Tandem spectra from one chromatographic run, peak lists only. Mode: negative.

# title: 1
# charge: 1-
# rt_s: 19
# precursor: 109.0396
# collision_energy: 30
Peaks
mz[82.029]=36
mz[109.040]=100

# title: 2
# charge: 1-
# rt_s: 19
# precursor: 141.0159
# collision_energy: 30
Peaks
mz[74.605]=22
mz[106.231]=30
mz[114.008]=30
mz[132.697]=28
mz[141.019]=100

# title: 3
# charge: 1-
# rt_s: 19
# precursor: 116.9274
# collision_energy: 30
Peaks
mz[90.008]=2
mz[99.925]=23
mz[116.927]=100

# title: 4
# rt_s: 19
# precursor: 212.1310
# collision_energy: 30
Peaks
mz[92.049]=26
mz[136.043]=23
mz[141.000]=31
mz[146.097]=43
mz[148.112]=100
mz[156.012]=21

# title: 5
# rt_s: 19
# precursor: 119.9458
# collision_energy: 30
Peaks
mz[99.924]=100

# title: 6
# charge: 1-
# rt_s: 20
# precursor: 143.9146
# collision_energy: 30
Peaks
mz[99.925]=100
mz[143.915]=10

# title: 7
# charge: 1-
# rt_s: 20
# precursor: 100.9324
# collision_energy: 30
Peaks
mz[99.925]=84
mz[100.925]=36
mz[100.932]=100
mz[100.966]=5

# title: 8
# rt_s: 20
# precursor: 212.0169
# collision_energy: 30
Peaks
mz[92.049]=29
mz[134.027]=5
mz[136.043]=24
mz[141.000]=29
mz[146.097]=41
mz[148.112]=100
mz[156.011]=16

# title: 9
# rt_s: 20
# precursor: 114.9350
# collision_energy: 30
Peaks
mz[97.930]=5
mz[104.125]=1
mz[114.935]=100

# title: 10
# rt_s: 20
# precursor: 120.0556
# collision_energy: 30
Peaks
mz[99.924]=7
mz[120.055]=100

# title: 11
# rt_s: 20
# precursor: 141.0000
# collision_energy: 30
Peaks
mz[101.943]=100
mz[112.025]=85

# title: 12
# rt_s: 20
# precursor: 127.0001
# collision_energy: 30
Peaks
mz[96.445]=95
mz[100.069]=100
mz[103.784]=94

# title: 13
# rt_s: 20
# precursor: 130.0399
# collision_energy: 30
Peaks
mz[70.705]=15
mz[89.013]=30
mz[130.040]=100

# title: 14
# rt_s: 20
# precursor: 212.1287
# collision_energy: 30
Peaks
mz[92.049]=28
mz[134.027]=6
mz[136.042]=23
mz[141.000]=32
mz[146.096]=45
mz[148.112]=100
mz[156.012]=21

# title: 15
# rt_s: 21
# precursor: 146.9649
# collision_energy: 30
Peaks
mz[83.277]=91
mz[87.471]=91
mz[135.925]=100

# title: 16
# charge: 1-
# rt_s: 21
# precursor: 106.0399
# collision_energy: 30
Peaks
mz[75.125]=3
mz[76.171]=3
mz[90.009]=3
mz[93.393]=3
mz[96.746]=3
mz[106.040]=100

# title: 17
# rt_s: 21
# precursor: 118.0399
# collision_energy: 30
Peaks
mz[91.029]=54
mz[100.925]=58
mz[118.038]=100

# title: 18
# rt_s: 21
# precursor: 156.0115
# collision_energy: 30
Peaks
mz[79.980]=1
mz[92.049]=36
mz[129.045]=3
mz[156.012]=100

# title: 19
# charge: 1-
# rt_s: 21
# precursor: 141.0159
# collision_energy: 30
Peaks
mz[83.101]=26
mz[125.943]=27
mz[136.044]=25
mz[141.019]=100

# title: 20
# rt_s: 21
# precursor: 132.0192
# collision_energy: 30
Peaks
mz[77.013]=100
mz[92.068]=48
mz[107.028]=46

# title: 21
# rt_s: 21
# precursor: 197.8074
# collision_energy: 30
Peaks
mz[160.841]=34
mz[162.838]=90
mz[197.807]=100

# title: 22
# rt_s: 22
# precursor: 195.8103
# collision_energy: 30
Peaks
mz[160.841]=100
mz[195.810]=78

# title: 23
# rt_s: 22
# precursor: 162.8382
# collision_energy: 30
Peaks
mz[162.799]=1
mz[162.804]=1
mz[162.839]=100
mz[162.867]=1
mz[162.871]=1
mz[163.112]=1

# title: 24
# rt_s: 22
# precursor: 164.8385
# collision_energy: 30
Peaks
mz[164.837]=100
mz[164.871]=1

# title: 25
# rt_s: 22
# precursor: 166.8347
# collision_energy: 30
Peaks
mz[148.972]=1
mz[166.835]=100

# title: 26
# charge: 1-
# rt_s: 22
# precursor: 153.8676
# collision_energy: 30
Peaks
mz[153.830]=1
mz[153.868]=100
mz[153.898]=1

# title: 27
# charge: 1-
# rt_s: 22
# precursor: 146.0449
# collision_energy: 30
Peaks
mz[102.055]=100
mz[128.034]=51
mz[146.045]=22

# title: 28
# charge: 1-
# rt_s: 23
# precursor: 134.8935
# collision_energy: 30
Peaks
mz[92.024]=2
mz[99.925]=3
mz[134.894]=100

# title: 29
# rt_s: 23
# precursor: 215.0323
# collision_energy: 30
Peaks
mz[71.013]=9
mz[89.023]=16
mz[135.044]=58
mz[149.116]=13
mz[182.858]=49
mz[215.032]=100

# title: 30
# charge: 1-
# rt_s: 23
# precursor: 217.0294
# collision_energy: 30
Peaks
mz[71.013]=18
mz[87.008]=13
mz[88.991]=9
mz[89.023]=37
mz[101.023]=16
mz[113.023]=9
mz[124.030]=8
mz[135.045]=9
mz[145.049]=10
mz[174.992]=33
mz[181.071]=100
mz[184.858]=19
mz[199.849]=10
mz[217.030]=63

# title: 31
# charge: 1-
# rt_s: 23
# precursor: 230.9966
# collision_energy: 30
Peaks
mz[110.975]=5
mz[151.039]=100
mz[230.997]=22

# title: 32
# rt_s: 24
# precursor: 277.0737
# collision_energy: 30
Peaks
mz[71.013]=1
mz[89.023]=3
mz[113.925]=1
mz[115.020]=10
mz[157.031]=1
mz[187.041]=15
mz[197.060]=5
mz[205.052]=9
mz[217.053]=1
mz[240.966]=1
mz[277.074]=100

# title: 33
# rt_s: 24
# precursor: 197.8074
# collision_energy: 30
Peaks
mz[160.841]=33
mz[162.838]=86
mz[197.807]=100

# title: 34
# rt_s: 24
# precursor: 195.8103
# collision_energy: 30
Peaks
mz[146.081]=14
mz[160.841]=100
mz[195.810]=79

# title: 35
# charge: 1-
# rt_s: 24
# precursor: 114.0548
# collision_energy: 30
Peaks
mz[86.023]=1
mz[114.055]=100

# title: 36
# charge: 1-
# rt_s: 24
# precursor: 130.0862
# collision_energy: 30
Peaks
mz[78.993]=1
mz[84.045]=1
mz[89.013]=1
mz[128.034]=13
mz[130.086]=100

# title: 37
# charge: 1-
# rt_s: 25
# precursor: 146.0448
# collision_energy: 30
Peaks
mz[102.055]=100
mz[128.034]=58
mz[146.045]=19

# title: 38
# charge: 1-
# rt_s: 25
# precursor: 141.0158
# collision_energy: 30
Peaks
mz[73.813]=95
mz[92.650]=100
mz[95.350]=97
mz[110.900]=92
mz[122.298]=97

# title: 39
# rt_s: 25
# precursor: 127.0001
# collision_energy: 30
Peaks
mz[72.960]=73
mz[72.985]=77
mz[74.968]=94
mz[82.983]=100
mz[84.016]=73
mz[89.017]=71
mz[93.055]=85
mz[96.985]=73
mz[97.044]=71
mz[97.911]=79
mz[98.004]=69
mz[99.067]=70
mz[103.883]=80
mz[105.973]=81
mz[106.011]=67

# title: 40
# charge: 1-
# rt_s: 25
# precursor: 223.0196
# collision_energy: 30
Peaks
mz[141.016]=100

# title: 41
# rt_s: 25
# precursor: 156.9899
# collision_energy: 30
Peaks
mz[89.023]=100
mz[97.065]=9
mz[113.096]=48
mz[113.925]=8
mz[139.076]=16

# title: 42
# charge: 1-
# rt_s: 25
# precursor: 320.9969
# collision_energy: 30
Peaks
mz[141.016]=100

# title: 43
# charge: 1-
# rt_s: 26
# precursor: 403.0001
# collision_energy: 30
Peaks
mz[141.016]=100
mz[223.021]=5

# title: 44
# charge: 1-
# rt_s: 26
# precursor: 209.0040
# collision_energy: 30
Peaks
mz[127.000]=100
mz[141.016]=21

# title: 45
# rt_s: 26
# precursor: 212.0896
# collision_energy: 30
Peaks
mz[92.049]=28
mz[130.086]=24
mz[134.027]=6
mz[136.043]=22
mz[141.000]=27
mz[146.097]=39
mz[148.112]=100
mz[156.012]=17

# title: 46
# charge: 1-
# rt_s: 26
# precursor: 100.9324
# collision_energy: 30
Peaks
mz[74.986]=1
mz[83.989]=1
mz[100.932]=100

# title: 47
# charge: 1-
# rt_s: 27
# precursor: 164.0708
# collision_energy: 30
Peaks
mz[72.008]=23
mz[122.035]=26
mz[147.044]=100
mz[164.071]=73

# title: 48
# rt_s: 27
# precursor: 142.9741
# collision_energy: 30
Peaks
mz[70.800]=96
mz[137.746]=100

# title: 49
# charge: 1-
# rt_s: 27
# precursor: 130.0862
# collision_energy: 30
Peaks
mz[74.240]=1
mz[90.696]=2
mz[130.086]=100

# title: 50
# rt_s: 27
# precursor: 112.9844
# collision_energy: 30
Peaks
mz[110.850]=100

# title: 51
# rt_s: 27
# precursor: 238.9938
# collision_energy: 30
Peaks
mz[83.013]=8
mz[87.008]=7
mz[127.112]=14
mz[141.016]=96
mz[151.112]=8
mz[157.086]=4
mz[161.045]=17
mz[171.102]=100
mz[179.055]=100

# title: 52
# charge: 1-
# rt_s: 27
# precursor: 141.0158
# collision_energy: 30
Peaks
mz[78.178]=89
mz[94.768]=91
mz[98.775]=94
mz[127.527]=100

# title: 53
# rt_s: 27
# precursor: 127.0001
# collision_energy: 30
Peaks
mz[96.779]=87
mz[115.445]=100

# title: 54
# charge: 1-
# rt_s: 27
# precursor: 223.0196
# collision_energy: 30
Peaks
mz[141.016]=100

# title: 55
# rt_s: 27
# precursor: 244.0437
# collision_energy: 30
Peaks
mz[93.033]=100
mz[123.997]=22
mz[150.001]=29
mz[184.043]=8
mz[244.043]=23

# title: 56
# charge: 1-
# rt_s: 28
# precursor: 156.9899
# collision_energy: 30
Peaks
mz[89.023]=100
mz[98.938]=53
mz[113.097]=11
mz[113.925]=73

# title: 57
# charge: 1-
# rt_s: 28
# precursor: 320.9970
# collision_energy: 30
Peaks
mz[141.016]=100

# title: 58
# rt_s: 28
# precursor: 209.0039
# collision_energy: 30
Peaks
mz[127.000]=100
mz[141.016]=20

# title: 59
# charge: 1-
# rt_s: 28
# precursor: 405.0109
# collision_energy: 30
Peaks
mz[248.015]=11
mz[249.023]=100
mz[405.011]=48

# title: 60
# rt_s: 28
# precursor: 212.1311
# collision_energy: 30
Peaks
mz[92.049]=28
mz[136.043]=20
mz[141.001]=32
mz[146.096]=43
mz[148.112]=100
mz[156.011]=19

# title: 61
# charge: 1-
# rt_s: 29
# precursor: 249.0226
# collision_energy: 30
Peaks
mz[79.956]=2
mz[108.020]=8
mz[112.984]=2
mz[127.000]=1
mz[155.987]=5
mz[184.052]=1
mz[185.059]=1
mz[220.763]=1
mz[249.023]=100

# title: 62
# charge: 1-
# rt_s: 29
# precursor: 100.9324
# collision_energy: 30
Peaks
mz[99.925]=74
mz[100.932]=100

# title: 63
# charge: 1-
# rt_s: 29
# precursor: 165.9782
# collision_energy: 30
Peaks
mz[134.006]=6
mz[165.978]=100

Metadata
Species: Homo sapiens
MS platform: Thermo Q Exactive HF hybrid Orbitrap
Sample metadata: time: 12 days; material: iPSC-derived cardiomyocytes; mass range: lowmz; treatment: fatty acid supplementation; genotype: HADHA mutant; method: reversed phase C18, negative mode
Study: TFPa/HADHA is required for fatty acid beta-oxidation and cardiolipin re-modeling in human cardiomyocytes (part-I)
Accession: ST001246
